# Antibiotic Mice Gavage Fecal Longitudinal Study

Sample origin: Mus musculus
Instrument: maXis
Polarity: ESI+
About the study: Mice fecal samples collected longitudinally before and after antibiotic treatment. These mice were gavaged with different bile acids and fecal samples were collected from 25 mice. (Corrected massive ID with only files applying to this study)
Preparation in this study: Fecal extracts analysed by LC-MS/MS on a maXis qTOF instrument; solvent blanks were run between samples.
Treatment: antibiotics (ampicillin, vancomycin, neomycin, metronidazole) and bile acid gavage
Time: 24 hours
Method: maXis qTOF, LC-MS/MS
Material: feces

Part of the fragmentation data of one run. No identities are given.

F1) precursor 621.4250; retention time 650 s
**dominant** 99.0812, 175.1292, 216.9182, 233.1734
**major** 187.9695, 192.0694, 273.2023

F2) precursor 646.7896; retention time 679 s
**dominant** 186.1219, 215.1456, 389.2524
**major** 117.0906, 157.1025, 175.1372, 233.1764, 244.1612, 313.1971, 351.2299, 380.2486, 438.2804, 438.7985, 447.2932, 467.3029, 505.3284, 563.3779, 621.4186
**minor** 157.1230, 176.1296, 187.1259, 291.2135, 380.7516, 409.2681, 409.7697, 487.3164, 495.3239, 505.2867

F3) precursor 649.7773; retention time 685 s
**dominant** 648.1063
**trace** 117.0921, 186.1259, 216.9256, 233.1676, 244.1633, 389.2512, 409.2610, 438.2820, 447.2828, 448.2971, 467.3059, 496.3250, 505.3311, 621.4124, 648.0497, 649.7840

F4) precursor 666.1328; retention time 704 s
**dominant** 186.1235
**major** 117.0908, 175.1323, 215.1424, 233.1723, 273.1834, 331.2126, 371.2405, 389.2520, 438.2890, 467.3094, 505.3376, 621.4190
**minor** 157.1183, 206.1400, 244.1619, 291.2108, 302.2089, 313.1956, 409.2712, 409.7620, 447.2844, 503.3239, 525.3497, 551.3264, 563.3798, 607.3870, 608.3937

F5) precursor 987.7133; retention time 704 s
**dominant** 326.3797
**minor** 233.1673, 327.3803
**trace** 118.0991, 159.1359, 173.1167, 175.1341, 186.1266, 204.1491, 206.1373, 215.1423, 218.9340, 331.7423, 367.0113, 369.9934, 447.8068, 523.3954, 621.4130, 649.2753, 738.5186

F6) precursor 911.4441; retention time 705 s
**dominant** 226.9479
**major** 247.1677
**minor** 124.0869, 294.9328
**trace** 158.9673, 162.0462, 248.1642, 249.1390, 411.0060

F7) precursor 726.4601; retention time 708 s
**dominant** 685.4313
**major** 686.4384
**minor** 687.4576
**trace** 216.9245, 282.2766

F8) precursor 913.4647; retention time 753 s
**dominant** 226.9511
**minor** 158.9644, 294.9394
**trace** 90.9781, 295.1085, 440.1226, 527.3062, 643.5308, 708.5474

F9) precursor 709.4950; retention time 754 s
**dominant** 641.5106
**major** 642.5209
**minor** 339.2852
**trace** 123.1170, 387.2457, 436.9781

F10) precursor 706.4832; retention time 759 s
**dominant** 641.5135
**minor** 226.9473, 233.1763, 291.2059, 362.9248, 389.2523, 642.5077
**trace** 87.0431, 157.1204, 186.1247, 244.1537, 294.9415, 302.2043, 313.2022, 322.7296, 351.7383, 371.7556, 408.2705, 444.1512, 446.1284, 493.0259, 505.3196, 516.3690, 570.9022, 621.4101, 642.4590, 669.4484, 679.4645

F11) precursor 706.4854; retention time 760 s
**dominant** 641.5093
**minor** 115.0744, 157.1209, 175.1310, 197.1127, 206.1377, 291.2137, 302.2050, 313.2076, 389.2436, 390.2408, 447.2948, 449.3072, 503.3140, 563.3798, 642.5038, 679.4221
**trace** 117.0920, 233.1756, 305.8650, 331.2176, 353.1704, 355.0838, 438.7946, 448.3017, 487.3364, 505.3232, 641.4394

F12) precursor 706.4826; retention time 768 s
**dominant** 706.4851
**minor** 117.0913, 157.1038, 186.1225, 215.1429, 226.9498, 233.1732, 244.1629, 247.8264, 267.1734, 273.1844, 302.2070, 371.2340, 389.2487, 409.2614, 438.2903, 447.2964, 496.3271, 505.3336, 563.3732, 621.4167, 679.4586
**trace** 175.1303, 313.2028, 331.2088, 467.3160, 496.8279, 554.3711

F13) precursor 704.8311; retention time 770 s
**dominant** 117.0900, 186.1252, 215.1446, 273.1887, 409.2659, 438.2888, 467.3087
**major** 115.0728, 157.1229, 175.1337, 226.9521, 233.1749, 244.1650, 247.8289, 267.1752, 380.2385, 389.2498, 438.7867, 447.2920, 496.3275, 496.8311, 505.3398, 563.3709, 679.4670
**minor** 157.1057, 362.9270, 525.3557, 621.4207

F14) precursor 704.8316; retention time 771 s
**dominant** 186.1226, 215.1438, 244.1645, 409.2653, 438.2837
**major** 117.0898, 157.1188, 175.1321, 226.9513, 233.1740, 247.8283, 267.1743, 273.1797, 313.1973, 331.2256, 380.2436, 389.2524, 409.7684, 438.7860, 447.2906, 467.3094, 467.8109, 496.3213, 496.8317, 505.3279, 563.3734, 621.4167, 679.4612
